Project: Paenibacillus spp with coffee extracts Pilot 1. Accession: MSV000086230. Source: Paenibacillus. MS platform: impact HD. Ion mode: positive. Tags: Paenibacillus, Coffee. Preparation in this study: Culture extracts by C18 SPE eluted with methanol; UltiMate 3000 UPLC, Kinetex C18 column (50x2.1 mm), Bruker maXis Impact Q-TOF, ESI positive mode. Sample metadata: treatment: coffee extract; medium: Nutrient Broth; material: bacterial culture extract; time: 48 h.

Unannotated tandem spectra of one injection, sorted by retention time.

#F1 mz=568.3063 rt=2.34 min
m/z | intensità
--- | ---
70.0315 | 263
110.0432 | 165
127.0609 | 473
129.0769 | 257
155.0588 | 782
183.1292 | 170
213.0698 | 153
215.1217 | 498
226.1023 | 240
230.0973 | 999
243.1187 | 227
244.1143 | 448
301.1388 | 271
568.3055 | 200

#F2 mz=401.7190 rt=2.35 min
m/z | intensità
--- | ---
70.0318 | 493
84.0496 | 549
86.0655 | 430
110.0439 | 460
120.0542 | 343
129.0768 | 999
130.0248 | 310
136.0509 | 819
147.0530 | 580
183.1296 | 455
227.0874 | 244
244.1140 | 949
281.1850 | 247
299.1960 | 357

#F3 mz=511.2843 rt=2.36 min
m/z | intensità
--- | ---
70.0317 | 170
86.0655 | 81
127.0610 | 728
129.0770 | 74
155.0590 | 999
156.0603 | 111
183.1292 | 123
187.0881 | 516
240.1548 | 71
244.1140 | 337
250.1405 | 131
268.1518 | 84
325.1768 | 118
511.2837 | 101

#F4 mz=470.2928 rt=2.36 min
m/z | intensità
--- | ---
70.0318 | 203
86.0655 | 180
127.0610 | 98
129.0769 | 169
130.0247 | 180
147.0531 | 539
155.0589 | 105
183.1293 | 999
184.1326 | 134
211.1266 | 572
212.1294 | 92
260.1464 | 261
357.2043 | 370
470.2926 | 171

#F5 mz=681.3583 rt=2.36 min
m/z | intensità
--- | ---
127.0609 | 153
155.0587 | 253
226.1019 | 185
244.1140 | 260
268.1153 | 248
286.1635 | 188
414.1918 | 271
456.2399 | 297
511.2482 | 799
512.2511 | 263
553.2965 | 999
554.2991 | 350
678.3552 | 154
681.3587 | 518

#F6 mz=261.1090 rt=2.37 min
m/z | intensità
--- | ---
68.0162 | 39
70.0316 | 33
84.0495 | 30
86.0290 | 86
91.0240 | 39
103.0257 | 110
116.0440 | 48
120.0542 | 999
121.0576 | 65
160.0898 | 122
170.0473 | 210
170.0755 | 108
187.1031 | 101
215.1005 | 63

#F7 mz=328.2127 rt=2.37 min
m/z | intensità
--- | ---
70.0318 | 537
72.0476 | 117
84.0496 | 139
86.0655 | 134
110.0437 | 185
120.0544 | 135
129.0769 | 159
136.0524 | 98
169.1121 | 273
183.1290 | 124
197.1097 | 53
215.1207 | 87
229.1382 | 999
230.1420 | 78

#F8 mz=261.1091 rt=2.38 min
m/z | intensità
--- | ---
68.0157 | 44
84.0494 | 38
86.0292 | 98
91.0237 | 42
103.0255 | 142
120.0543 | 999
121.0577 | 61
158.0727 | 38
160.0901 | 129
170.0475 | 205
170.0747 | 129
187.1031 | 138
215.1002 | 64
261.1095 | 34

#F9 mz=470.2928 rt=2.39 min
m/z | intensità
--- | ---
70.0317 | 226
86.0654 | 219
110.0437 | 123
120.0542 | 118
129.0773 | 201
130.0247 | 191
147.0531 | 537
155.0587 | 119
183.1294 | 999
184.1327 | 132
211.1266 | 533
260.1465 | 251
357.2050 | 303
470.2930 | 175

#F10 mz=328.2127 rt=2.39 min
m/z | intensità
--- | ---
70.0318 | 536
72.0478 | 112
84.0493 | 134
86.0657 | 122
110.0433 | 148
120.0541 | 104
129.0769 | 192
136.0515 | 89
156.0538 | 44
169.1120 | 335
183.1291 | 97
197.1098 | 59
229.1386 | 999
230.1413 | 56

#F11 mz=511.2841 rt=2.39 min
m/z | intensità
--- | ---
70.0316 | 246
86.0656 | 153
110.0436 | 202
120.0546 | 199
127.0611 | 665
129.0767 | 272
136.0512 | 192
155.0589 | 999
156.0574 | 195
183.1287 | 162
187.0880 | 434
226.1019 | 131
244.1142 | 298
261.1089 | 126

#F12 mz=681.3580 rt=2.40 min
m/z | intensità
--- | ---
70.0315 | 102
155.0590 | 175
226.1023 | 151
244.1137 | 122
268.1158 | 158
286.1638 | 197
341.1724 | 205
353.2094 | 111
456.2403 | 281
553.2961 | 999
554.2990 | 358
678.3563 | 230
679.3661 | 143
681.3585 | 320

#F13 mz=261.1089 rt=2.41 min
m/z | intensità
--- | ---
68.0155 | 57
86.0293 | 113
91.0238 | 48
103.0256 | 115
114.0279 | 31
120.0543 | 999
121.0577 | 76
158.0731 | 40
160.0901 | 141
170.0473 | 246
170.0748 | 121
187.1034 | 136
215.1004 | 68
261.1093 | 31

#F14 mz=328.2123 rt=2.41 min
m/z | intensità
--- | ---
70.0318 | 617
72.0475 | 137
84.0493 | 165
86.0659 | 173
110.0435 | 163
120.0543 | 153
129.0770 | 199
136.0511 | 64
169.1124 | 397
183.1295 | 90
197.1085 | 61
215.1211 | 57
229.1382 | 999
230.1406 | 82

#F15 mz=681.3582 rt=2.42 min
m/z | intensità
--- | ---
127.0612 | 168
155.0590 | 242
226.1024 | 255
244.1140 | 504
268.1164 | 165
286.1635 | 163
341.1721 | 999
342.1749 | 215
456.2399 | 250
553.2959 | 766
554.2994 | 252
678.3571 | 348
679.3730 | 482
681.3611 | 364

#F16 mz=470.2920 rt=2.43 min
m/z | intensità
--- | ---
70.0317 | 641
84.0494 | 361
86.0656 | 620
110.0434 | 579
120.0541 | 566
127.0608 | 427
129.0769 | 974
130.0246 | 253
136.0511 | 401
147.0530 | 505
155.0583 | 500
171.0555 | 355
183.1289 | 999
211.1266 | 541

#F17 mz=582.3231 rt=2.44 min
m/z | intensità
--- | ---
70.0317 | 99
127.0609 | 490
155.0589 | 999
156.0615 | 110
169.1123 | 327
197.1094 | 186
226.1387 | 226
236.1235 | 120
254.1352 | 367
272.1468 | 426
311.1603 | 145
329.1714 | 355
507.2886 | 111
582.3226 | 307

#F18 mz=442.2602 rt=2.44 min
m/z | intensità
--- | ---
70.0316 | 263
86.0655 | 135
127.0611 | 510
129.0770 | 111
155.0588 | 979
156.0610 | 107
169.1122 | 999
170.1158 | 126
175.0878 | 132
197.1096 | 339
226.1383 | 263
254.1354 | 235
272.1469 | 497
329.1718 | 209

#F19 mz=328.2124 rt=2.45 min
m/z | intensità
--- | ---
70.0317 | 999
72.0472 | 218
84.0492 | 354
86.0654 | 474
110.0434 | 354
112.0590 | 96
120.0547 | 366
129.0766 | 439
136.0513 | 105
156.0542 | 108
169.1121 | 487
183.1289 | 151
215.1214 | 824
229.1382 | 875

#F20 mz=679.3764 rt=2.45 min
m/z | intensità
--- | ---
70.0318 | 41
147.0528 | 56
155.0592 | 64
183.1292 | 56
211.1264 | 51
226.1022 | 108
244.1140 | 465
245.1161 | 78
321.1813 | 55
339.1929 | 55
341.1723 | 999
342.1754 | 203
436.2498 | 59
679.3770 | 333

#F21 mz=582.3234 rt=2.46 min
m/z | intensità
--- | ---
70.0316 | 125
127.0610 | 489
155.0589 | 999
156.0609 | 103
169.1122 | 309
197.1095 | 179
226.1386 | 228
236.1232 | 111
254.1354 | 332
272.1471 | 376
311.1603 | 136
329.1715 | 296
507.2890 | 95
582.3228 | 255

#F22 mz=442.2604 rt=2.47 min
m/z | intensità
--- | ---
70.0318 | 290
86.0655 | 147
127.0610 | 449
129.0766 | 159
155.0590 | 759
169.1123 | 999
170.1155 | 117
175.0878 | 128
183.1295 | 137
197.1097 | 296
226.1384 | 228
254.1351 | 188
272.1470 | 417
329.1715 | 157

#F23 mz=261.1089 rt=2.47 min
m/z | intensità
--- | ---
68.0158 | 28
86.0289 | 202
91.0238 | 35
103.0255 | 113
114.0277 | 154
120.0543 | 999
121.0574 | 59
131.0239 | 44
169.0399 | 71
170.0474 | 759
170.0746 | 108
171.0512 | 43
233.1112 | 51
261.1086 | 90

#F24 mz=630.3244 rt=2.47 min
m/z | intensità
--- | ---
147.0532 | 185
169.1123 | 96
183.1294 | 116
197.1099 | 179
211.1266 | 120
217.1015 | 267
244.1140 | 999
245.1165 | 178
312.1808 | 196
318.1555 | 134
391.1903 | 96
411.2535 | 224
627.3700 | 145
630.3242 | 211

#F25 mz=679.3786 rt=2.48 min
m/z | intensità
--- | ---
129.0770 | 58
147.0528 | 66
155.0592 | 58
183.1296 | 60
211.1258 | 61
226.1018 | 130
244.1142 | 553
245.1171 | 85
321.1817 | 66
339.1928 | 62
341.1723 | 999
342.1748 | 195
436.2509 | 61
679.3777 | 270

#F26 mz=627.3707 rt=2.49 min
m/z | intensità
--- | ---
147.0531 | 193
169.1124 | 160
183.1293 | 170
197.1099 | 267
211.1267 | 183
217.1014 | 393
244.1141 | 999
245.1162 | 121
294.1696 | 105
312.1808 | 271
318.1552 | 191
411.2535 | 309
412.2566 | 97
627.3696 | 198

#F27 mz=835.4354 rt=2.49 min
m/z | intensità
--- | ---
127.0611 | 61
155.0589 | 114
244.1139 | 74
268.1161 | 45
394.2387 | 65
414.1921 | 130
422.2343 | 73
511.2481 | 496
512.2513 | 134
553.2976 | 39
568.2712 | 251
569.2736 | 75
592.3082 | 63
835.4342 | 999

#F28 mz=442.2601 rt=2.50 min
m/z | intensità
--- | ---
70.0317 | 693
84.0494 | 340
86.0654 | 725
110.0432 | 659
120.0542 | 464
127.0613 | 640
129.0767 | 891
136.0509 | 333
155.0590 | 987
169.1125 | 999
183.1289 | 644
197.1100 | 304
272.1474 | 423
286.1632 | 267

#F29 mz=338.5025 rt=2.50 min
m/z | intensità
--- | ---
70.0319 | 275
72.0479 | 133
84.0495 | 294
86.0653 | 149
110.0436 | 999
120.0543 | 876
129.0769 | 378
130.0611 | 199
143.0938 | 352
147.0894 | 305
166.0649 | 122
217.1160 | 180
244.1504 | 521
266.1480 | 117

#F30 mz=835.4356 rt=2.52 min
m/z | intensità
--- | ---
127.0610 | 81
155.0590 | 150
244.1141 | 93
268.1160 | 63
394.2381 | 78
414.1921 | 154
422.2340 | 79
511.2480 | 563
512.2511 | 150
553.2966 | 104
568.2709 | 251
569.2738 | 81
592.3077 | 71
835.4340 | 999

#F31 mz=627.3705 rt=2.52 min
m/z | intensità
--- | ---
70.0317 | 230
127.0611 | 240
129.0768 | 237
155.0588 | 309
169.1124 | 326
183.1293 | 359
197.1095 | 518
211.1265 | 369
217.1013 | 799
244.1140 | 999
312.1808 | 527
318.1549 | 369
411.2538 | 588
627.3690 | 404

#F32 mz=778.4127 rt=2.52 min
m/z | intensità
--- | ---
127.0610 | 152
155.0590 | 276
187.0883 | 140
268.1159 | 98
325.1409 | 125
357.1682 | 267
394.2376 | 115
422.2334 | 128
454.2249 | 844
455.2277 | 224
511.2480 | 424
512.2505 | 114
592.3080 | 103
778.4120 | 999

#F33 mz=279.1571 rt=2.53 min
m/z | intensità
--- | ---
70.0316 | 549
84.0131 | 205
84.0497 | 235
86.0656 | 999
107.0210 | 171
110.0434 | 191
120.0542 | 887
129.0771 | 182
130.0254 | 265
136.0500 | 177
147.0530 | 135
169.1117 | 190
183.1287 | 336
211.1255 | 273

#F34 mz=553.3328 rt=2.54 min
m/z | intensità
--- | ---
70.0317 | 64
130.0246 | 46
147.0530 | 245
169.1123 | 44
183.1294 | 177
197.1097 | 31
211.1266 | 259
212.1297 | 38
227.0864 | 70
244.1140 | 999
245.1169 | 143
310.2011 | 38
343.1877 | 30
553.3322 | 85

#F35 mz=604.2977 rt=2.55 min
m/z | intensità
--- | ---
70.0318 | 206
116.0434 | 197
136.0511 | 546
169.1123 | 668
197.1099 | 630
227.0861 | 814
233.1125 | 697
261.1094 | 999
326.1609 | 859
360.1832 | 371
441.2292 | 248
489.2306 | 736
490.2331 | 250
604.2974 | 404

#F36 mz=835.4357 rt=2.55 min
m/z | intensità
--- | ---
127.0609 | 88
155.0587 | 202
244.1144 | 279
268.1158 | 101
394.2395 | 75
414.1921 | 152
511.2480 | 491
512.2511 | 146
553.2979 | 174
568.2706 | 285
569.2742 | 78
592.3091 | 71
833.4000 | 70
835.4337 | 999

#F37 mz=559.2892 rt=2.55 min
m/z | intensità
--- | ---
86.0654 | 418
127.0610 | 392
129.0770 | 452
155.0590 | 718
183.1291 | 671
200.0847 | 404
201.0703 | 401
211.1264 | 378
218.0966 | 377
244.1137 | 378
247.0963 | 999
304.1209 | 425
342.1748 | 468
401.1788 | 575

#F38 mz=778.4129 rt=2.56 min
m/z | intensità
--- | ---
127.0608 | 254
129.0769 | 212
155.0591 | 426
187.0887 | 227
226.1025 | 193
244.1138 | 692
268.1160 | 186
341.1728 | 409
357.1690 | 274
454.2252 | 801
455.2280 | 231
511.2492 | 413
775.3807 | 150
778.4120 | 999

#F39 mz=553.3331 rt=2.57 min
m/z | intensità
--- | ---
70.0318 | 75
130.0248 | 50
147.0532 | 252
169.1125 | 47
183.1295 | 189
197.1100 | 33
211.1267 | 268
212.1297 | 40
227.0865 | 70
244.1142 | 999
245.1171 | 143
310.2018 | 36
343.1878 | 28
553.3322 | 75

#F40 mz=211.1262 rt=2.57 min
m/z | intensità
--- | ---
70.0319 | 290
86.0653 | 221
98.0306 | 179
111.9988 | 52
114.0644 | 88
126.0531 | 46
137.0470 | 70
138.1034 | 439
153.0434 | 151
154.0509 | 999
155.0572 | 59
155.1318 | 132
183.1292 | 261
211.1260 | 304

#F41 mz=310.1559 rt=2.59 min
m/z | intensità
--- | ---
70.0316 | 367
84.0493 | 232
104.0246 | 253
120.0542 | 307
129.0769 | 385
130.0612 | 233
147.0894 | 507
209.1096 | 63
217.1165 | 396
226.1387 | 172
244.1503 | 999
245.1136 | 101
245.1529 | 100
300.1597 | 104

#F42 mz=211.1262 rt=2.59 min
m/z | intensità
--- | ---
70.0320 | 323
86.0655 | 218
98.0310 | 221
111.9995 | 41
114.0637 | 91
127.0612 | 48
137.0465 | 50
138.1035 | 481
153.0431 | 153
154.0509 | 999
155.0571 | 69
155.1317 | 153
183.1288 | 219
211.1264 | 270

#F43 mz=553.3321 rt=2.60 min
m/z | intensità
--- | ---
70.0319 | 149
86.0656 | 127
120.0543 | 116
127.0613 | 91
129.0769 | 159
147.0529 | 256
155.0588 | 149
169.1121 | 94
183.1294 | 250
197.1098 | 95
211.1266 | 299
227.0868 | 86
244.1140 | 999
245.1157 | 139

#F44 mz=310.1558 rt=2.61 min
m/z | intensità
--- | ---
70.0318 | 381
84.0495 | 373
86.0656 | 141
104.0243 | 332
110.0432 | 152
120.0540 | 480
129.0768 | 533
130.0610 | 330
147.0895 | 539
217.1164 | 478
226.1388 | 170
244.1505 | 999
245.1125 | 138
308.0916 | 118

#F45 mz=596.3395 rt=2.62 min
m/z | intensità
--- | ---
127.0611 | 460
155.0591 | 999
156.0618 | 103
169.1125 | 220
183.1291 | 97
197.1100 | 168
226.1387 | 162
250.1406 | 109
254.1357 | 280
272.1472 | 437
325.1767 | 120
329.1718 | 370
521.3054 | 103
596.3393 | 306

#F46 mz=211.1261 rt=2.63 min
m/z | intensità
--- | ---
70.0319 | 640
72.0112 | 85
86.0653 | 168
98.0308 | 255
114.0641 | 376
127.0611 | 76
138.1033 | 689
153.0431 | 156
154.0510 | 999
155.1313 | 194
166.1005 | 156
183.1294 | 291
194.0989 | 80
211.1264 | 622

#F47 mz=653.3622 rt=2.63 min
m/z | intensità
--- | ---
70.0316 | 352
127.0612 | 439
129.0765 | 423
155.0588 | 936
169.1121 | 448
183.1294 | 989
197.1100 | 377
212.0855 | 685
226.1023 | 464
254.1353 | 446
272.1472 | 999
297.1804 | 499
329.1714 | 777
345.1674 | 653

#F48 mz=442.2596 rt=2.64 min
m/z | intensità
--- | ---
70.0317 | 175
84.0498 | 124
86.0656 | 347
110.0436 | 194
120.0543 | 999
127.0613 | 248
129.0770 | 277
136.0514 | 135
155.0591 | 327
183.1295 | 234
186.1044 | 115
211.1263 | 155
215.1216 | 131
229.1373 | 118

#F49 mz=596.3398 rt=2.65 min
m/z | intensità
--- | ---
70.0319 | 95
127.0611 | 467
155.0591 | 999
156.0615 | 98
169.1124 | 229
183.1294 | 105
197.1099 | 167
226.1388 | 152
250.1405 | 109
254.1356 | 251
272.1474 | 390
325.1767 | 105
329.1719 | 328
596.3390 | 259

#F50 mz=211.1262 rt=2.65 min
m/z | intensità
--- | ---
70.0317 | 999
72.0115 | 199
98.0307 | 201
110.0324 | 98
114.0642 | 617
127.0614 | 87
138.1032 | 972
153.0432 | 160
154.0509 | 751
166.1012 | 208
183.1289 | 321
194.0983 | 158
195.0720 | 125
211.1262 | 916

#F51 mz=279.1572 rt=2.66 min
m/z | intensità
--- | ---
70.0315 | 23
84.0494 | 45
86.0654 | 300
87.0678 | 25
91.0249 | 24
103.0257 | 111
107.0206 | 16
110.0431 | 34
120.0542 | 999
121.0580 | 71
129.0760 | 40
130.0399 | 19
136.0507 | 21
166.0643 | 70

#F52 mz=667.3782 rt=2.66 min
m/z | intensità
--- | ---
127.0606 | 340
155.0592 | 933
169.1125 | 451
183.1290 | 999
197.1096 | 360
226.1023 | 699
244.1140 | 352
254.1355 | 542
272.1473 | 960
311.1961 | 500
329.1714 | 878
396.2165 | 325
539.3160 | 361
667.3770 | 629

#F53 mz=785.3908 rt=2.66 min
m/z | intensità
--- | ---
127.0605 | 212
129.0766 | 378
155.0593 | 343
201.0881 | 324
229.0857 | 585
229.1379 | 212
244.1142 | 362
342.1752 | 226
417.2101 | 614
597.2682 | 297
710.3548 | 364
782.4184 | 346
783.4242 | 295
785.3909 | 999

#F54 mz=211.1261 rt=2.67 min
m/z | intensità
--- | ---
70.0316 | 944
72.0113 | 186
98.0309 | 498
110.0331 | 99
114.0643 | 621
127.0605 | 132
138.1034 | 976
153.0431 | 152
154.0508 | 756
155.1319 | 133
166.1009 | 118
183.1290 | 415
194.0987 | 99
211.1264 | 999

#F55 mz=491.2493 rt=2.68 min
m/z | intensità
--- | ---
70.0317 | 270
86.0654 | 141
110.0436 | 97
120.0543 | 146
156.0543 | 136
166.0645 | 127
169.1124 | 94
183.1292 | 244
197.1099 | 118
201.1047 | 209
211.1267 | 133
263.1251 | 999
264.1281 | 221
279.1213 | 198

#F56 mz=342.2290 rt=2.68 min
m/z | intensità
--- | ---
70.0319 | 745
84.0497 | 157
86.0657 | 855
110.0431 | 210
120.0540 | 190
129.0762 | 145
132.0767 | 77
183.1292 | 818
184.1320 | 90
187.1252 | 99
199.1606 | 90
211.1270 | 127
229.1385 | 999
230.1413 | 86

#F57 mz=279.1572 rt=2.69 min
m/z | intensità
--- | ---
70.0324 | 67
84.0498 | 103
86.0654 | 372
103.0258 | 90
110.0436 | 150
117.0446 | 54
120.0545 | 999
121.0571 | 108
129.0770 | 156
136.0513 | 77
149.0460 | 59
166.0648 | 67
167.0617 | 55
201.0236 | 60

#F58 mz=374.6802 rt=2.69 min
m/z | intensità
--- | ---
70.0317 | 179
86.0657 | 275
120.0543 | 320
129.0767 | 263
147.0897 | 315
167.0602 | 792
185.0724 | 336
197.1098 | 130
215.1218 | 168
217.1165 | 289
226.1378 | 138
233.0793 | 152
243.1193 | 114
244.1504 | 999

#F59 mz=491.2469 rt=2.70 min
m/z | intensità
--- | ---
70.0317 | 300
72.0477 | 78
86.0655 | 85
120.0546 | 143
129.0770 | 71
136.0512 | 104
166.0647 | 100
181.0769 | 88
183.1294 | 142
201.1051 | 215
211.1266 | 96
233.1125 | 89
263.1252 | 999
264.1285 | 217

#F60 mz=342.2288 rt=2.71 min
m/z | intensità
--- | ---
70.0317 | 778
72.0473 | 90
84.0497 | 190
86.0653 | 948
110.0434 | 288
120.0545 | 321
129.0767 | 206
175.0997 | 91
183.1292 | 999
184.1330 | 111
185.1451 | 142
211.1272 | 114
229.1380 | 557
245.1707 | 88
